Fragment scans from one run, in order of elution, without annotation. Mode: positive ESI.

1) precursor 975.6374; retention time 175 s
mz,intensity
104.110,1
482.336,1
494.330,6
496.346,11
496.368,2
497.349,3
520.360,1
522.353,5
963.585,3
963.624,6
963.655,15
963.714,6
975.651,100

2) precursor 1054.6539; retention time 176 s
mz,intensity
104.109,4
520.340,5
534.287,8
534.349,7
534.379,3
535.380,7
1011.649,100
1011.690,15

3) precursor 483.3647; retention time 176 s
mz,intensity
86.095,5
104.107,61
105.110,19
124.999,2
184.074,100
185.077,27
258.115,3
259.115,2
299.258,1
300.262,4
339.292,3
342.315,2
406.245,3
465.320,26
483.366,10

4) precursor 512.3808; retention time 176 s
mz,intensity
60.082,1
86.096,1
104.106,35
105.111,5
106.110,2
184.073,59
185.079,7
186.077,5
258.108,1
259.116,1
260.118,1
327.293,5
433.282,2
492.350,28
494.352,6
510.360,100

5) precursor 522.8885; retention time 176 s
mz,intensity
86.096,2
104.107,25
105.109,2
184.074,55
185.076,5
186.077,3
258.111,2
337.274,3
443.258,2
502.332,27
504.343,3
505.347,4
520.342,100

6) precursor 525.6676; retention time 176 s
mz,intensity
86.095,3
104.106,57
105.109,11
125.000,2
184.074,100
185.076,26
186.078,8
187.082,3
258.112,2
260.119,2
339.294,3
340.293,3
445.267,2
504.347,12
505.347,21
507.365,24
522.354,35
523.357,85

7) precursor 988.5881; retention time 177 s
mz,intensity
104.108,2
478.349,4
494.337,8
496.342,100
510.375,2
520.342,6
521.352,11
599.431,2

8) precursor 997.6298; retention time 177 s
mz,intensity
478.309,1
496.339,100
497.331,1
502.320,1
520.349,37
988.647,18
988.717,3
989.649,2
989.669,3
989.715,2

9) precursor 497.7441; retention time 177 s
mz,intensity
60.080,1
86.095,5
87.099,1
104.107,47
105.109,12
124.999,3
184.073,100
185.076,27
186.077,3
258.111,2
259.115,1
313.276,1
314.279,4
420.264,2
479.336,22
480.339,5

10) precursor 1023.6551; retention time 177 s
mz,intensity
496.340,17
498.361,2
518.321,3
520.339,3
964.602,1
999.672,100
1023.664,73

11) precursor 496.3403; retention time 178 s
mz,intensity
86.096,3
104.110,57
124.999,1
184.081,93
258.111,3
313.276,5
419.259,2
478.332,33
496.345,100

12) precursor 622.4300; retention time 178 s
mz,intensity
62.063,2
69.071,1
104.107,3
184.070,5
189.164,2
230.155,2
269.218,2
287.244,1
330.282,7
361.273,12
459.245,18
478.334,11
496.340,100
502.292,3
502.330,14

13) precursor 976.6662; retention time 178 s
mz,intensity
480.341,1
482.321,1
482.348,2
482.368,1
483.329,1
483.379,1
494.329,5
495.336,3
496.339,10
497.340,1
497.354,4
597.426,1
711.079,1
976.663,100

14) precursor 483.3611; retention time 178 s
mz,intensity
60.080,1
86.096,4
87.098,1
104.107,69
105.110,20
125.000,2
184.074,100
185.077,27
258.110,2
259.113,1
299.259,1
300.261,5
342.311,7
406.246,2
465.319,29

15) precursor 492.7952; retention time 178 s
mz,intensity
86.096,2
104.107,28
105.109,6
124.999,2
184.074,59
185.077,13
258.114,2
299.258,3
300.258,3
342.309,6
406.244,3
465.321,32
475.297,2
483.340,100
483.388,2

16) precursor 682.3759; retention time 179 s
mz,intensity
104.106,2
172.114,2
184.072,6
262.053,10
289.135,1
289.150,3
290.145,100
311.261,6
370.104,2
478.317,3
478.339,25
479.333,2
524.261,4
524.293,3
572.295,31
682.384,25

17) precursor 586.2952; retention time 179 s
mz,intensity
86.098,3
104.104,10
166.068,3
262.055,44
266.100,7
288.058,3
344.076,18
344.086,3
362.086,49
521.301,18
521.324,2
556.324,14
568.315,5
568.346,16
574.320,100

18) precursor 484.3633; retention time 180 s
mz,intensity
60.080,1
86.096,3
104.106,63
105.110,23
106.111,5
125.000,2
184.073,46
185.076,19
186.078,15
299.257,2
301.262,2
339.289,2
340.297,2
341.308,1
342.302,2
343.311,4
466.324,17
484.361,100

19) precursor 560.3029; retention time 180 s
mz,intensity
86.095,2
104.107,23
182.084,5
184.073,39
202.978,6
262.049,30
299.266,4
341.315,4
463.222,8
464.367,2
481.235,24
481.257,1
506.358,22
506.381,3
524.256,3
524.277,4
524.368,100
542.327,13

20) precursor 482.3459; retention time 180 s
mz,intensity
44.049,1
60.080,1
86.096,4
104.107,100
124.999,3
184.074,48
258.111,1
299.259,1
341.306,15
464.319,9

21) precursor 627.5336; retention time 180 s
mz,intensity
71.083,2
91.051,1
95.084,3
97.097,2
109.100,1
119.083,1
137.125,1
163.145,1
182.074,1
202.974,2
203.179,4
262.054,2
267.274,1
341.303,25
341.327,2
395.312,2
560.336,31
627.540,100

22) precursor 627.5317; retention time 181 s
mz,intensity
69.069,1
93.071,1
95.084,1
109.097,1
119.087,2
123.082,1
133.106,1
203.177,2
262.045,1
262.054,2
267.265,1
285.247,1
340.304,5
341.304,28
395.326,5
546.292,21
546.339,3
627.535,100

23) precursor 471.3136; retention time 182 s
mz,intensity
86.099,2
104.106,15
105.110,6
155.009,1
184.072,12
185.077,7
186.076,5
186.086,1
187.082,3
198.053,1
282.278,5
313.276,100
379.310,1
393.236,2
453.316,6
454.311,2
454.332,12
454.374,3

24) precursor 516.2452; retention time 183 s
mz,intensity
161.978,9
184.074,67
455.199,57
473.202,100
494.320,5
512.361,15

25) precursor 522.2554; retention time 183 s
mz,intensity
86.096,3
104.106,46
105.108,1
124.998,1
167.979,2
184.074,100
185.076,5
225.034,1
258.107,2
258.120,1
339.298,1
445.245,1
445.275,3
461.209,15
461.230,3
504.347,31
522.258,22

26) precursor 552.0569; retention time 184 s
mz,intensity
104.105,27
147.063,16
179.038,15
184.070,53
281.053,42
326.968,15
338.053,54
340.044,31
341.024,17
391.059,13
415.054,15
444.065,27
455.190,17
464.226,14
518.325,100
534.315,11
536.335,28
536.381,19

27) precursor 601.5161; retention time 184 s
mz,intensity
95.081,2
97.101,2
107.089,3
121.103,1
162.075,1
184.075,4
263.237,3
338.056,5
464.246,1
534.342,14
601.522,100

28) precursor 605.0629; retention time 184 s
mz,intensity
109.100,7
267.268,5
603.522,100
603.560,36

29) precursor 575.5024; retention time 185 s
mz,intensity
81.068,3
85.096,2
95.091,3
104.108,3
133.103,5
184.075,2
542.326,41
575.504,100

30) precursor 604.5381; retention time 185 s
mz,intensity
575.503,4
575.514,31
604.542,100

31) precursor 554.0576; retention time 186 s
mz,intensity
71.037,4
73.034,9
104.106,100
177.038,42
179.043,32
184.073,86
285.064,54
338.051,10
338.070,29
340.050,49
342.047,10
393.046,32
395.052,21
448.050,45
450.070,11
532.300,49
536.352,12
550.328,12

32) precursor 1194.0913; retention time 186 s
mz,intensity
554.379,22
817.087,46
819.055,10
819.091,100
819.132,19
821.075,85
821.124,12
823.090,64
870.044,6
870.086,48
872.076,52
872.105,40
873.088,60
873.594,16
874.094,85
875.065,28
876.080,56
927.118,16

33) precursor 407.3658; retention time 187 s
mz,intensity
95.084,3
109.052,12
109.099,7
109.103,11
123.113,8
149.048,14
152.054,54
166.071,100
189.163,16
191.177,13
199.152,20
205.195,10
215.173,10
227.183,17
255.210,37
282.052,12
335.238,17
353.230,39

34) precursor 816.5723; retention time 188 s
mz,intensity
184.073,30
441.343,4
512.340,11
816.582,100

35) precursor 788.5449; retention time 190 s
mz,intensity
104.106,5
147.062,3
184.073,20
221.094,10
281.052,10
281.065,6
415.040,8
500.322,15
503.110,5
518.311,14
518.330,62
788.554,100

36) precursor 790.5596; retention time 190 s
mz,intensity
184.077,12
763.535,9
788.541,37
788.593,20
790.561,100

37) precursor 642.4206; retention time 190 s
mz,intensity
104.107,7
184.067,7
184.074,5
281.056,6
341.313,6
413.341,58
448.375,33
466.393,7
520.311,8
520.352,37
538.346,100
589.406,33

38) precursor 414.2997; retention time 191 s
mz,intensity
76.041,16
79.053,3
107.084,11
135.113,6
158.083,11
198.115,15
201.164,15
215.180,11
239.177,14
243.216,13
265.196,9
297.257,13
321.238,10
321.261,23
321.281,3
339.261,17
339.279,17
414.304,100

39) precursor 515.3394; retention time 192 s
mz,intensity
104.106,7
184.072,17
494.325,18
512.340,100

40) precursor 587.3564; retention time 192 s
mz,intensity
104.104,4
125.130,4
147.066,7
184.075,28
281.049,24
415.039,5
518.324,100
536.345,67

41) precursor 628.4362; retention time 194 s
mz,intensity
141.015,26
159.023,14
177.159,7
189.168,76
257.233,36
259.249,9
339.297,31
355.066,10
381.347,49
381.355,22
399.306,44
399.327,89
399.369,100
417.340,23
557.349,26
557.369,98
575.374,80
589.405,14

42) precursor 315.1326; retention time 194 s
mz,intensity
227.111,7
249.990,4
255.112,10
265.023,5
266.017,17
269.116,4
281.056,7
282.051,100
300.062,6

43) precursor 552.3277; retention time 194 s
mz,intensity
104.104,25
177.039,11
177.051,24
179.032,16
184.069,55
271.176,33
285.047,21
336.053,22
338.049,52
340.062,22
353.254,30
389.077,40
391.057,48
393.051,24
394.041,8
446.038,9
446.063,43
552.328,100

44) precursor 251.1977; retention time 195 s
mz,intensity
60.045,4
70.028,5
88.038,26
94.064,21
99.007,5
104.047,3
118.063,6
120.046,14
128.049,3
130.047,3
132.045,5
136.076,5
146.060,100
148.111,2
150.055,5
174.055,35
192.066,5
223.974,2

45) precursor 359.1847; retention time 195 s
mz,intensity
88.036,26
94.064,26
99.005,15
104.048,5
128.047,10
130.052,7
130.066,3
132.041,7
136.076,14
146.057,100
150.055,11
174.058,23
192.056,8

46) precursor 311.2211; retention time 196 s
mz,intensity
70.028,4
74.026,2
88.039,13
94.065,19
99.008,4
104.048,7
116.040,2
118.066,7
120.046,13
128.050,4
132.045,10
136.074,6
146.060,100
148.117,2
150.055,3
174.056,27
192.065,9
250.980,2

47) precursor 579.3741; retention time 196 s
mz,intensity
104.105,9
130.060,21
184.074,19
258.115,2
311.260,3
339.266,2
414.286,2
414.316,2
494.318,29
512.337,100
579.378,1

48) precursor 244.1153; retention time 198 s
mz,intensity
82.063,3
82.999,22
84.078,15
85.031,4
85.068,5
96.080,4
100.073,4
101.006,40
111.003,11
114.091,16
124.024,6
128.068,2
142.085,100
143.056,7
171.089,4
214.106,24
232.114,7
232.127,10

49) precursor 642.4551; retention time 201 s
mz,intensity
113.092,2
141.019,8
159.030,2
257.224,7
395.364,5
395.379,5
413.351,6
413.385,100
431.398,4
534.312,3
534.341,11
552.335,6
571.403,13
589.424,88
642.452,3

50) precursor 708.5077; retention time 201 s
mz,intensity
46.065,1
607.384,19
607.415,19
647.405,29
663.432,34
663.460,100
708.506,13

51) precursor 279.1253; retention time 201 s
mz,intensity
57.069,6
98.973,2
121.027,2
149.022,100
201.045,16

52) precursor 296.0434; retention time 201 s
mz,intensity
46.064,15
57.073,9
121.024,4
121.041,4
149.024,100
201.046,19
223.980,8
279.094,24

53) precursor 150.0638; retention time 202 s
mz,intensity
65.038,19
73.047,20
81.044,20
94.068,3
95.058,5
104.054,10
122.033,15
122.071,36
150.064,100

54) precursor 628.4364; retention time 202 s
mz,intensity
87.043,4
89.058,13
220.039,7
399.324,100
399.377,73
400.276,36
466.325,59
544.346,80
575.423,65

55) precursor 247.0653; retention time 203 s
mz,intensity
57.068,3
61.027,9
61.029,3
69.033,5
84.044,10
84.078,100
85.083,90
93.045,8
97.025,4
134.072,7
143.016,10
229.124,24

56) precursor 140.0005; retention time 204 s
mz,intensity
42.035,2
54.985,27
55.056,2
71.953,44
81.044,100
95.059,45
96.070,20
98.976,78
123.053,19

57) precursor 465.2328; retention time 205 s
mz,intensity
46.064,4
85.028,17
104.105,43
172.139,7
184.073,100
342.016,20
465.230,56

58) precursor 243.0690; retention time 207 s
mz,intensity
42.034,7
46.066,3
84.075,2
85.026,7
91.054,11
118.066,8
119.076,23
135.088,2
143.007,11
156.039,100
165.106,5
195.108,8

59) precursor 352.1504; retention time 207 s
mz,intensity
84.080,100
137.045,32
161.072,46
162.082,6
172.064,24
173.072,50
175.003,10
175.085,55
186.065,6
187.093,15
201.062,19
203.081,6
203.112,4
227.086,7
257.087,14
305.116,8
317.108,5
323.123,5

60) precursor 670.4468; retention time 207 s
mz,intensity
45.030,1
133.083,3
152.075,2
159.027,18
291.072,100
367.315,4
423.339,5
441.344,12
441.375,4
459.376,3
586.343,1

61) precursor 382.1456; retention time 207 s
mz,intensity
59.057,1
113.071,4
114.065,100
137.043,41
138.050,2
182.079,29

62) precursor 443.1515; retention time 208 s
mz,intensity
61.040,10
85.074,6
110.072,7
127.098,100
137.046,23
159.030,13
175.071,77
425.340,5

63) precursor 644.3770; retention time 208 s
mz,intensity
106.067,3
152.075,4
188.089,3
220.037,7
339.286,2
341.302,71
421.280,4
482.326,16
515.277,6
515.304,3
542.330,15
560.338,100
572.336,4
590.333,16
590.350,4
608.338,1
608.369,29
626.357,14

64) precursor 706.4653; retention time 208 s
mz,intensity
184.072,28
361.279,22
502.296,2
580.299,20
580.324,3
592.333,5
610.311,14
628.333,10
706.468,100

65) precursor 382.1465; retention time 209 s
mz,intensity
70.029,7
114.065,100
137.047,52
138.049,10
154.083,2
182.082,42
233.047,12

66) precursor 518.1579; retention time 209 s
mz,intensity
104.104,12
114.066,8
250.071,37
250.083,74
291.069,27
459.242,100

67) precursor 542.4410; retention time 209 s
mz,intensity
104.102,15
357.283,3
459.243,11
483.244,25
542.444,100

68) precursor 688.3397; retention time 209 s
mz,intensity
356.065,4
430.096,9
431.083,49
566.257,10
568.292,100
686.198,17
686.352,17

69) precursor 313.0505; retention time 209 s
mz,intensity
45.045,5
128.074,12
137.045,100
151.073,6
181.010,77
295.142,4

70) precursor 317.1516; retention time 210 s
mz,intensity
85.028,12
107.088,8
137.041,18
268.016,8
284.050,100

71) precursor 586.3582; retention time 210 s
mz,intensity
133.098,1
339.272,26
497.280,12
515.305,100
533.311,16

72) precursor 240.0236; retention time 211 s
mz,intensity
85.074,28
110.076,10
111.055,8
127.099,32
150.061,12
190.995,3
207.031,100
212.070,3

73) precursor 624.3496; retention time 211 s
mz,intensity
110.061,4
140.071,4
152.069,18
170.084,14
295.096,18
339.280,43
339.292,50
462.296,46
480.310,39
504.298,24
504.321,8
540.315,100

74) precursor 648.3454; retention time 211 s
mz,intensity
152.070,5
337.268,35
337.284,7
478.295,13
520.302,16
528.302,21
538.284,17
538.314,9
556.303,100
556.335,2
568.292,8
568.319,6
586.310,15
604.321,47
612.331,14
622.339,13
640.363,24

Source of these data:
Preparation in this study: UPLC-QTOF-MS of vinegar, positive mode.
Study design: Metabolites in vinegar were profiled by UPLC-QTOF-MS.
Sample: method: positive mode UPLC-QTOF; run type: pooled QC
Data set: Analysis of metabolites in vinegar using UPLC-Qtof-MS
Keywords: vinegar
MassIVE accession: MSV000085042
